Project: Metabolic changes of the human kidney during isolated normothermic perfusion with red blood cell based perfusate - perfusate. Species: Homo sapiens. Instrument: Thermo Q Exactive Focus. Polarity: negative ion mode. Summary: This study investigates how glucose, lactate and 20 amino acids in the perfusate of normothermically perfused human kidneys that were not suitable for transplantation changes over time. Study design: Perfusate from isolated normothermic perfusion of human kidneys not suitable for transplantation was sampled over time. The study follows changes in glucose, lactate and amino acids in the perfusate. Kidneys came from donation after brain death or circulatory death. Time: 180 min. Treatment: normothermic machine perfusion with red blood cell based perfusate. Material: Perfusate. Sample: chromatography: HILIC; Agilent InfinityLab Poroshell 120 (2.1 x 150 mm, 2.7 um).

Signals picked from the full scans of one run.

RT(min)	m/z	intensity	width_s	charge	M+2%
3.99	261.822	5.5e4	12	-	-
3.99	259.820	4.4e4	20	-	-
3.99	255.822	3.9e4	12	-	-
4.00	134.852	4.4e4	5	-	-
4.00	263.818	3.7e4	14	-	-
4.00	265.942	3.4e4	22	-	-
4.01	263.945	3.1e4	30	-	-
4.02	177.905	6.3e4	55	-	-
4.03	121.944	1.7e5	62	-	-
4.03	211.977	7.4e4	34	-	-
4.04	155.865	4.4e4	30	-	-
4.04	119.986	3.7e4	46	-	-
4.05	157.027	4.0e4	31	-	-
4.06	125.024	3.8e4	40	-	-
4.06	114.056	3.5e4	32	-	-
4.07	181.072	7.6e4	37	-	-
4.08	110.036	3.0e4	33	-	-
4.10	105.019	3.5e4	4	-	-
4.11	214.022	9.6e4	42	-	-
4.13	153.868	5.5e4	37	-	-
4.14	219.124	3.3e4	66	-	-
4.15	174.887	5.1e4	60	-	-
4.17	179.902	4.7e4	44	-	-
4.17	134.937	3.3e4	8	-	-
4.18	432.151	8.1e4	23	-	-
4.19	407.033	5.6e4	77	-	-
4.21	201.035	1.1e5	45	-	-
4.21	105.019	3.7e4	3	-	-
4.24	214.027	3.2e4	38	-	-
4.24	134.853	3.1e4	16	-	-
4.26	329.922	3.9e4	22	-	-
4.26	331.918	3.6e4	26	-	-
4.26	304.078	3.5e4	69	-	-
4.27	226.057	6.8e4	46	-	-
4.27	179.054	3.3e4	37	-	-
4.30	193.854	5.9e4	90	-	-
4.32	105.019	3.9e4	7	-	-
4.34	167.837	4.6e4	29	-	-
4.37	204.924	3.5e4	80	-	-
4.38	105.019	3.8e4	12	-	-
4.40	148.970	3.2e4	80	-	-
4.43	127.001	1.3e5	26	-	-
4.45	167.837	3.7e4	4	-	-
4.47	192.078	5.4e4	248	-	-
4.48	86.000	1.1e5	300	-	-
4.48	204.066	1.1e5	50	1	-
4.48	306.058	3.2e4	48	-	-
4.52	223.020	3.1e4	55	-	-
4.54	127.001	1.4e5	41	-	-
4.55	129.019	3.3e4	73	-	-
4.60	96.986	8.7e4	324	-	-
4.61	105.019	4.3e4	3	-	-
4.63	123.056	2.2e5	342	-	-
4.67	89.047	3.3e4	8	-	-
4.68	223.082	2.7e5	45	1	-
4.69	146.028	2.8e5	39	-	-
4.69	136.898	3.0e4	6	-	-
4.70	81.046	5.8e4	120	-	-
4.70	105.019	4.5e4	5	-	-
4.73	214.047	4.4e4	71	-	-
4.74	210.088	1.4e5	269	-	-
4.74	89.047	4.1e4	6	-	-
4.76	163.061	5.4e4	36	-	-
4.76	167.837	4.7e4	21	-	-
4.76	254.015	3.5e4	63	-	-
4.77	89.002	3.4e4	4	-	-
4.79	201.906	5.5e4	98	-	-
4.81	243.062	1.1e5	51	-	-
4.81	140.986	6.2e4	70	-	-
4.81	172.958	4.7e4	52	-	-
4.84	89.047	5.4e4	6	-	-
4.84	94.980	2.6e5	65	-	-
4.84	332.084	5.2e4	59	-	-
4.87	105.019	4.6e4	10	-	-
4.88	89.002	4.5e4	3	-	-
4.88	176.983	3.8e4	49	-	-
4.91	105.019	4.1e4	2	-	-
4.91	152.939	3.0e4	47	-	-
4.91	267.073	8.2e4	45	-	-
4.92	99.006	4.4e4	56	-	-
4.92	248.080	3.3e4	10	-	-
4.93	189.861	1.8e5	195	-	-
4.93	89.002	4.7e4	2	-	-
4.94	105.019	4.1e4	4	-	-
4.95	101.024	8.9e4	81	-	-
4.95	126.905	3.9e4	125	-	-
4.96	191.858	1.3e5	162	-	-
4.98	181.051	5.0e4	42	-	-
4.98	135.045	4.5e4	442	-	-
4.99	89.047	6.4e4	7	-	-
5.01	333.131	4.5e4	68	-	-
5.01	89.002	7.2e4	3	-	-
5.02	221.104	2.0e5	319	-	-
5.02	105.019	3.6e4	3	-	-
5.06	147.066	1.2e5	76	-	-
5.06	105.019	3.8e4	3	-	-
5.09	89.046	9.7e4	5	-	-
5.10	235.120	6.2e4	273	-	-
5.14	115.040	1.1e5	71	-	-
5.16	218.876	1.3e5	152	-	-
5.16	216.880	2.6e5	160	-	-
5.16	189.040	5.0e4	57	-	-
5.20	192.058	4.4e4	6	-	-
5.23	216.854	1.4e5	154	-	-
5.23	158.956	9.7e4	253	-	-
5.24	89.002	1.9e5	8	-	-
5.24	134.080	4.1e4	94	-	-
5.24	224.104	3.6e4	50	-	-
5.24	89.007	4.1e4	8	-	-
5.24	89.042	3.6e4	3	-	-
5.26	89.047	1.8e5	3	1	-
5.27	105.019	4.2e4	14	-	-
5.29	89.045	8.5e4	2	-	-
5.31	183.934	6.9e4	155	-	-
5.31	143.035	4.8e4	59	-	-
5.31	89.001	2.1e5	3	-	-
5.31	145.050	6.1e4	44	-	-
5.32	761.577	3.0e4	30	-	-
5.34	118.007	3.0e4	2	-	-
5.36	192.059	8.8e4	10	-	-
5.36	379.120	7.8e4	29	-	-
5.36	92.059	3.6e4	7	-	-
5.37	89.002	2.5e5	6	-	-
5.37	239.104	5.9e4	37	-	-
5.38	319.152	4.5e4	207	-	-
5.38	151.040	4.0e4	2	-	-
5.38	186.972	3.5e4	10	-	-
5.38	89.007	4.6e4	3	-	-
5.38	209.129	3.4e4	19	-	-
5.38	346.944	3.3e4	31	-	-
5.39	115.921	1.4e5	49	-	-
5.39	89.046	2.4e5	7	-	-
5.39	140.009	3.4e4	40	-	-
5.41	221.012	1.2e5	33	-	-
5.41	150.075	4.5e4	207	-	-
5.41	276.135	4.5e4	16	-	-
5.41	373.963	3.1e4	33	-	-
5.41	134.031	3.9e4	31	-	-
5.42	89.047	2.7e5	2	1	-
5.42	213.004	1.1e5	44	-	-
5.42	89.004	8.5e4	2	-	-
5.42	192.056	3.4e4	3	-	-
5.43	195.077	3.0e4	69	-	-
5.43	175.124	8.0e4	266	-	-
5.44	159.076	9.9e4	263	-	-
5.44	194.093	6.2e4	259	-	-
5.44	227.130	3.2e4	19	-	-
5.44	222.108	3.0e4	42	-	-
5.44	192.065	1.3e5	34	-	-
5.45	114.024	5.2e4	15	-	-
5.45	211.008	3.2e4	33	-	-
5.45	255.994	3.2e4	21	-	-
5.46	89.002	2.6e5	2	-	-
5.46	135.027	1.4e5	37	-	-
5.46	214.946	9.3e4	36	-	-
5.46	89.007	5.6e4	4	-	-
5.46	92.010	5.2e4	12	-	-
5.46	217.854	4.3e4	11	-	-
5.46	212.008	3.4e4	16	-	-
5.46	207.048	2.9e4	18	-	-
5.47	89.043	4.3e4	6	-	-
5.47	147.986	3.0e4	32	-	-
5.47	207.058	5.5e4	23	-	-
5.48	118.927	3.6e4	8	-	-
5.48	291.996	5.6e4	32	-	-
5.48	174.041	4.4e4	45	-	-
5.49	169.834	1.6e5	125	-	-
5.49	125.001	1.1e5	51	-	-
5.49	224.022	5.0e4	24	-	-
5.49	187.111	2.9e4	12	-	-
5.49	115.021	2.4e5	44	-	-
5.49	292.923	3.1e4	26	-	-
5.50	92.011	5.9e4	5	-	-
5.50	114.024	5.5e4	23	-	-
5.50	186.975	3.9e4	16	-	-
5.50	150.002	3.0e4	30	-	-
5.50	188.051	1.6e5	36	-	-
5.50	167.837	1.4e5	119	-	-
5.50	89.047	1.4e5	1	-	-
5.50	213.950	3.1e4	6	-	-
5.51	203.045	5.9e4	25	-	-
5.51	162.957	3.3e4	6	-	-
5.51	215.074	3.3e4	12	-	-
5.51	378.106	3.2e4	29	-	-
5.52	199.998	4.3e4	11	-	-
5.52	392.959	3.0e4	28	-	-
5.52	217.012	9.5e4	31	-	-
5.53	251.115	6.7e4	42	-	-
5.53	118.031	6.4e4	15	-	-
5.53	180.078	5.8e4	233	-	-
5.53	162.914	4.3e4	30	-	-
5.53	188.949	2.2e5	43	-	-
5.53	253.119	6.5e4	37	-	-
5.53	191.108	4.3e4	185	-	-
5.54	162.982	6.4e4	479	-	-
5.54	243.968	6.0e4	34	-	-
5.54	316.061	3.3e4	25	-	-
5.54	144.960	3.2e4	4	-	-
5.54	925.706	3.0e4	32	-	-
5.54	194.994	2.9e4	14	-	-
5.54	287.990	7.8e4	33	-	-
5.54	118.927	3.4e4	3	-	-
5.55	164.091	5.9e4	190	-	-
5.55	177.012	4.5e4	37	-	-
5.55	138.037	3.7e4	7	-	-
5.56	94.039	1.1e5	42	-	-
5.56	132.923	3.2e4	20	-	-
5.56	183.069	6.9e4	26	-	-
5.57	89.003	1.7e5	2	-	-
5.57	89.042	5.2e4	6	-	-
5.57	126.998	4.3e4	34	-	-
5.57	186.923	4.2e4	20	-	-
5.57	181.063	1.1e5	32	-	-
5.57	118.031	6.7e4	19	-	-
5.57	220.022	4.2e4	17	-	-
5.58	192.998	4.5e4	10	-	-
5.58	89.002	2.7e5	2	-	-
5.58	148.980	1.5e5	62	-	-
5.58	249.078	3.3e4	13	-	-
5.59	174.037	1.6e5	54	-	-
5.59	118.927	4.4e4	4	-	-
5.59	89.001	1.9e5	1	-	-
5.59	89.042	6.2e4	2	-	-
5.59	191.959	5.4e4	30	-	-
5.59	89.007	5.4e4	11	-	-
5.61	145.077	1.3e5	261	-	-
5.61	186.973	3.6e4	11	-	-
5.61	192.059	9.1e4	21	-	-
5.61	171.832	9.1e4	53	-	-
5.61	377.113	6.9e4	34	1	-
5.61	174.056	4.6e4	11	-	-
5.61	191.062	2.9e4	14	-	-
5.62	313.051	5.7e4	27	-	-
5.62	151.990	4.7e4	17	-	-
5.62	187.097	3.6e4	8	-	-
5.62	150.112	3.6e4	9	-	-
5.62	132.035	3.2e4	9	-	-
5.62	128.011	3.0e4	11	-	-
5.62	149.993	8.6e4	59	-	-
5.62	133.031	8.4e4	100	-	-
5.62	172.031	7.7e4	44	-	-
5.62	270.975	6.9e4	30	-	-
5.63	89.046	2.6e5	1	1	-
5.63	215.138	5.7e4	260	-	-
5.63	105.019	4.4e4	9	-	-
5.64	141.924	4.3e4	146	-	-
5.64	213.186	3.7e4	10	-	-
5.65	147.056	4.2e4	111	-	-
5.65	89.047	2.5e5	3	-	-
5.65	89.001	2.2e5	3	-	-
5.65	170.082	1.3e5	42	-	-
5.65	90.019	3.4e4	38	-	-
5.66	174.002	2.1e5	66	-	-
5.66	188.022	6.9e4	41	-	-
5.66	92.010	5.4e4	10	-	-
5.66	131.061	4.7e4	240	-	-
5.67	92.011	4.6e4	23	-	-
5.67	258.997	4.0e4	9	-	-
5.67	242.221	3.1e4	24	-	-
5.68	89.046	1.6e5	2	-	-
5.68	151.061	1.0e5	61	-	-
5.70	89.003	2.2e5	3	-	-
5.71	92.059	4.3e4	4	-	-
5.72	149.108	2.5e5	248	-	-
5.72	160.954	8.7e4	281	-	-
5.72	105.019	5.0e4	17	-	-
5.74	89.047	2.2e5	2	1	-
5.74	118.927	3.7e4	9	-	-
5.74	192.056	3.0e4	4	-	-
5.75	161.072	4.4e4	190	-	-
5.76	118.005	4.8e4	363	-	-
5.78	89.002	2.2e5	4	-	-
5.78	89.007	3.8e4	8	-	-
5.79	186.975	4.1e4	11	-	-
5.79	89.047	2.1e5	3	-	-
5.79	148.096	1.2e5	265	-	-
5.79	92.058	3.9e4	4	-	-
5.82	349.074	1.7e5	210	-	-
5.82	220.873	4.7e4	145	-	-
5.83	89.001	1.7e5	3	-	-
5.83	89.047	1.8e5	3	-	-
5.84	89.043	4.0e4	2	-	-
5.85	92.011	3.1e4	6	-	-
5.87	92.058	3.2e4	6	-	-
5.87	357.938	3.1e4	54	-	-
5.88	201.123	9.3e4	273	-	-
5.89	89.047	1.8e5	5	-	-
5.90	89.002	1.7e5	4	-	-
5.91	118.927	3.5e4	104	-	-
5.93	161.108	1.1e5	284	-	-
5.95	311.071	9.0e4	36	-	-
5.96	163.008	4.3e4	217	-	-
5.96	89.043	3.0e4	5	-	-
5.97	89.002	1.5e5	6	-	-
5.97	157.012	8.1e4	123	-	-
5.97	374.066	6.0e4	29	-	-
5.97	105.019	4.1e4	3	-	-
5.99	129.017	9.0e4	117	-	-
6.00	182.028	4.4e4	28	-	-
6.02	105.019	3.8e4	2	-	-
6.03	89.047	1.3e5	6	-	-
6.04	89.002	1.1e5	2	-	-
6.06	105.019	4.0e4	2	-	-
6.07	89.001	6.8e4	3	-	-
6.07	89.002	1.2e5	5	-	-
6.07	89.046	9.6e4	4	-	-
6.18	89.047	1.1e5	6	-	-
6.19	137.072	4.7e4	269	-	-
6.19	105.019	3.5e4	1	-	-
6.21	135.031	5.2e4	76	-	-
6.24	89.047	8.4e4	3	-	-
6.25	89.002	1.0e5	5	-	-
6.27	132.012	8.0e4	39	-	-
6.33	105.019	4.0e4	9	-	-
6.35	89.047	8.7e4	6	-	-
6.36	326.099	6.5e4	33	-	-
6.38	105.019	4.7e4	5	-	-
6.46	127.001	1.4e5	45	-	-
6.48	263.104	2.1e5	39	-	-
6.51	171.947	3.2e4	81	-	-
6.51	89.046	6.8e4	2	-	-
6.51	89.001	6.1e4	2	-	-
6.51	264.107	3.3e4	32	-	-
6.52	247.892	4.0e4	58	-	-
6.53	155.874	4.6e4	112	-	-
6.53	161.935	3.0e4	124	-	-
6.54	89.047	6.7e4	5	-	-
6.55	89.002	7.4e4	7	-	-
6.63	89.046	6.2e4	8	-	-
6.69	89.002	5.9e4	8	-	-
6.81	176.984	3.8e4	71	-	-
6.84	245.895	2.5e5	144	-	-
6.84	201.058	9.2e4	38	-	-
6.84	279.233	3.1e4	86	-	-
6.84	147.005	4.4e4	150	-	-
6.84	283.078	3.0e4	50	-	-
6.87	89.002	4.6e4	18	-	-
6.87	101.981	3.0e4	84	-	-
6.88	89.047	4.7e4	4	-	-
6.98	89.046	3.9e4	7	-	-
7.02	89.002	3.3e4	7	-	-
7.07	301.238	3.0e4	96	-	-
7.18	280.084	4.5e4	46	-	-
7.21	279.983	3.0e4	15	-	-
7.25	190.859	9.3e4	207	-	-
7.34	217.878	4.2e4	101	-	-
7.35	277.074	2.0e5	47	1	-
7.35	283.094	1.3e5	47	-	-
7.35	276.077	5.1e4	42	-	-
7.35	284.117	3.0e4	26	-	-
7.43	74.033	3.9e4	170	-	-
7.45	287.082	3.6e4	23	-	-
7.50	140.986	7.6e4	113	-	-
7.55	192.856	6.3e4	146	-	-
7.56	286.025	5.7e4	50	-	-
7.56	279.983	5.4e4	46	-	-
7.57	332.084	9.5e4	75	-	-
7.57	319.006	3.2e4	24	-	-
7.58	286.001	3.9e4	40	-	-
7.58	119.000	3.2e4	38	-	-
7.62	143.991	4.3e4	83	-	-
7.62	289.050	5.6e4	43	-	-
7.62	105.989	3.7e4	115	-	-
7.63	374.128	3.2e4	21	-	-
7.64	220.040	6.6e4	43	-	-
7.64	352.045	3.1e4	25	-	-
7.64	119.070	3.0e4	4	-	-
7.64	283.030	8.0e4	48	-	-
7.65	225.062	2.2e5	41	-	-
7.66	218.043	1.9e5	44	-	-
7.66	231.082	1.7e5	36	-	-
7.66	218.033	1.5e5	44	-	-
7.66	346.025	4.6e4	37	-	-
7.68	127.001	2.3e5	81	-	-
7.71	219.037	5.6e4	29	-	-
7.71	222.047	4.6e4	35	-	-
7.72	243.055	2.7e5	48	-	-
7.72	366.109	5.6e4	21	-	-
7.72	232.105	3.4e4	29	-	-
7.72	226.065	3.2e4	33	-	-
7.72	367.105	2.0e5	29	1	-
7.72	241.084	1.2e5	41	-	-
7.72	250.076	3.3e4	42	-	-
7.73	245.062	1.2e5	43	-	-
7.76	379.145	1.1e5	28	-	-
7.76	360.123	3.6e4	25	-	-
7.76	366.143	3.1e4	19	-	-
7.77	244.058	9.7e4	33	-	-
7.77	223.080	3.8e4	36	-	-
7.77	105.017	3.8e4	59	-	-
7.77	116.972	4.7e4	117	-	-
7.78	365.139	1.8e5	35	-	-
7.78	359.119	1.3e5	35	-	-
7.78	187.080	4.2e4	48	-	-
7.78	272.063	3.2e4	48	-	-
7.79	217.039	1.8e5	32	-	-
7.80	272.098	4.3e4	93	-	-
7.81	224.074	1.5e5	41	1	-
7.81	321.080	7.6e4	36	-	-
7.81	366.163	4.3e4	25	-	-
